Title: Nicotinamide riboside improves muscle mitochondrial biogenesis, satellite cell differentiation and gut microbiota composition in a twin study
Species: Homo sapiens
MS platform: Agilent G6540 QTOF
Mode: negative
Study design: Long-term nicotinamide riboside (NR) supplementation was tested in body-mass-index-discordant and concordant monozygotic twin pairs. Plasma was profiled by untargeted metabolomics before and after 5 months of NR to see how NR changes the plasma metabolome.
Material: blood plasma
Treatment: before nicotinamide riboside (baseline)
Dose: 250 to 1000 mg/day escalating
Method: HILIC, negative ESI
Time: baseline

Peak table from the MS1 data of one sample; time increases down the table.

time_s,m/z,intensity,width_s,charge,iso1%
481,474.991,1.2e3,5,-,-
481,534.991,1.2e3,11,-,-
481,468.995,1.0e3,21,-,-
482,326.994,1.2e3,7,-,-
482,194.989,1.2e3,58,-,-
482,318.988,9.9e2,10,-,-
483,434.995,1.2e3,11,-,-
483,414.999,9.9e2,17,-,-
483,396.991,9.7e2,9,-,-
483,420.996,9.5e2,13,-,-
483,506.991,9.4e2,7,-,-
483,226.996,1.3e3,5,-,-
483,350.992,1.3e3,65,-,-
483,370.995,1.2e3,20,-,-
484,358.996,1.2e3,17,-,-
484,256.985,1.0e3,9,-,-
486,538.830,1.4e3,6,-,-
487,564.829,1.1e3,3,-,-
487,668.788,1.0e3,4,-,-
488,294.985,1.2e3,29,-,-
488,134.866,9.8e2,20,-,-
490,160.843,1.1e3,24,-,-
491,368.988,1.1e3,20,-,-
492,432.995,1.0e3,37,-,-
492,314.995,9.8e2,6,-,-
492,388.995,9.9e2,18,-,-
493,300.993,1.1e3,10,-,-
493,162.839,1.1e3,30,-,-
493,522.996,1.0e3,41,-,-
494,356.998,9.9e2,4,-,-
494,651.002,1.0e3,59,-,-
494,508.994,9.3e2,11,-,-
496,332.997,9.4e2,24,-,-
497,296.998,9.4e2,18,-,-
498,418.993,1.0e3,12,-,-
499,394.992,1.0e3,7,-,-
499,494.996,1.0e3,13,-,-
499,547.004,9.3e2,6,-,-
499,376.989,1.2e3,30,-,-
500,338.993,1.1e3,15,-,-
500,486.994,1.0e3,3,-,-
500,488.995,9.9e2,9,-,-
500,348.990,9.3e2,6,-,-
501,504.997,1.0e3,24,-,-
501,468.999,9.6e2,4,-,-
503,382.996,9.4e2,4,-,-
505,1033.990,1.4e3,28,-,-
505,605.002,1.0e3,4,-,-
506,373.000,1.0e3,3,-,-
507,218.989,1.2e3,14,-,-
507,242.989,9.4e2,20,-,-
508,400.990,9.9e2,19,-,-
508,292.986,9.7e2,10,-,-
508,368.994,1.0e3,5,-,-
509,406.991,1.1e3,13,-,-
509,418.991,9.6e2,10,-,-
510,340.997,1.0e3,21,-,-
510,464.994,1.0e3,20,-,-
511,374.990,1.5e3,14,-,-
511,432.995,1.0e3,7,-,-
511,390.997,1.2e3,36,-,-
511,506.995,9.7e2,14,-,-
512,274.994,1.0e3,10,-,-
513,480.996,9.6e2,7,-,-
513,276.993,1.3e3,42,-,-
513,382.996,1.1e3,9,-,-
514,318.987,1.3e3,52,-,-
514,422.997,1.2e3,21,-,-
514,368.989,1.2e3,12,-,-
514,338.997,1.1e3,9,-,-
514,533.000,1.0e3,6,-,-
514,336.991,9.9e2,27,-,-
514,314.990,9.5e2,28,-,-
514,508.992,9.3e2,18,-,-
516,603.000,9.5e2,6,-,-
516,259.001,1.0e3,14,-,-
517,296.998,1.2e3,13,-,-
517,580.999,1.0e3,25,-,-
517,645.001,9.6e2,51,-,-
517,470.990,1.0e3,4,-,-
518,318.992,1.1e3,7,-,-
518,354.998,1.0e3,15,-,-
519,466.997,1.0e3,17,-,-
519,394.992,1.0e3,9,-,-
519,636.996,9.8e2,12,-,-
519,338.993,9.5e2,12,-,-
519,540.997,9.3e2,34,-,-
520,468.993,1.0e3,35,-,-
521,244.986,1.4e3,9,-,-
521,400.994,1.2e3,12,-,-
521,113.989,9.4e2,4,-,-
522,421.000,1.0e3,26,-,-
522,290.996,9.4e2,7,-,-
523,376.987,1.0e3,11,-,-
523,432.993,1.0e3,13,-,-
523,601.000,9.7e2,29,-,-
523,793.012,9.4e2,17,-,-
524,230.988,1.0e3,17,-,-
524,333.001,9.9e2,10,-,-
524,408.994,1.3e3,15,-,-
524,268.988,1.0e3,13,-,-
524,482.997,9.8e2,14,-,-
524,486.997,9.3e2,24,-,-
525,356.994,1.3e3,48,-,-
525,550.999,1.1e3,48,-,-
525,300.993,1.1e3,36,-,-
526,322.993,1.2e3,40,-,-
526,368.987,1.1e3,10,-,-
526,583.001,1.0e3,13,-,-
526,472.996,1.0e3,9,-,-
526,238.994,9.9e2,9,-,-
526,344.985,9.8e2,10,-,-
526,492.996,9.8e2,17,-,-
527,374.991,1.3e3,46,-,-
527,314.991,1.0e3,18,-,-
527,426.990,9.9e2,13,-,-
527,569.001,9.6e2,18,-,-
527,424.986,9.5e2,7,-,-
527,586.997,9.4e2,54,-,-
528,338.997,9.6e2,9,-,-
528,438.996,1.1e3,48,-,-
529,418.994,1.2e3,20,-,-
529,467.001,1.1e3,16,-,-
529,416.996,1.1e3,24,-,-
530,504.998,1.1e3,24,-,-
530,564.998,1.1e3,15,-,-
530,256.987,9.7e2,38,-,-
530,388.996,9.5e2,40,-,-
531,350.992,1.2e3,34,-,-
531,457.000,9.4e2,10,-,-
532,356.993,1.1e3,6,-,-
532,372.996,9.8e2,31,-,-
532,456.992,1.1e3,26,-,-
532,226.993,1.1e3,24,-,-
532,194.991,1.1e3,5,-,-
532,622.990,1.0e3,8,-,-
533,294.987,1.3e3,9,-,-
534,424.991,1.0e3,13,-,-
534,458.991,9.4e2,17,-,-
534,761.004,9.3e2,18,-,-
535,570.998,1.0e3,12,-,-
535,370.995,1.1e3,20,-,-
535,498.999,9.5e2,42,-,-
536,454.998,1.1e3,51,-,-
536,468.990,9.3e2,6,-,-
536,352.995,9.5e2,10,-,-
537,482.994,1.1e3,65,-,-
537,376.991,1.0e3,27,-,-
537,262.995,9.6e2,7,-,-
538,432.997,1.2e3,11,-,-
538,402.996,9.5e2,19,-,-
538,450.992,1.0e3,15,-,-
538,506.995,9.7e2,38,-,-
538,296.998,9.5e2,6,-,-
539,373.001,1.0e3,5,-,-
540,422.999,1.1e3,47,-,-
541,472.999,1.0e3,4,-,-
541,500.999,1.0e3,6,-,-
541,434.994,9.5e2,51,-,-
541,390.999,1.3e3,21,-,-
542,244.988,1.3e3,26,-,-
543,356.992,1.1e3,10,-,-
543,324.992,1.1e3,16,-,-
543,508.995,1.1e3,16,-,-
543,306.998,9.6e2,12,-,-
544,336.989,1.0e3,19,-,-
545,294.983,1.2e3,4,-,-
545,388.995,1.1e3,18,-,-
545,627.002,9.8e2,28,-,-
545,448.994,9.5e2,21,-,-
545,512.999,9.4e2,10,-,-
546,488.992,1.0e3,17,-,-
546,294.987,1.1e3,3,-,-
546,605.004,1.0e3,6,-,-
546,637.001,9.5e2,46,-,-
547,569.000,9.6e2,23,-,-
547,550.999,9.4e2,9,-,-
548,268.987,1.2e3,31,-,-
548,362.992,1.1e3,4,-,-
548,372.998,9.6e2,4,-,-
548,118.992,9.6e2,15,-,-
549,352.993,1.0e3,17,-,-
549,540.995,1.0e3,15,-,-
549,632.998,9.9e2,34,-,-
550,400.991,1.2e3,22,-,-
550,244.990,9.7e2,7,-,-
551,342.989,1.2e3,22,-,-
551,226.995,1.0e3,11,-,-
551,404.993,9.7e2,17,-,-
552,356.989,1.0e3,3,-,-
552,336.994,9.9e2,32,-,-
553,384.992,1.1e3,15,-,-
553,567.001,9.5e2,29,-,-
553,488.998,9.4e2,10,-,-
554,418.994,1.0e3,15,-,-
554,350.991,1.0e3,4,-,-
554,324.995,1.3e3,9,-,-
554,534.996,1.1e3,24,-,-
554,382.997,9.9e2,45,-,-
554,647.007,9.5e2,6,-,-
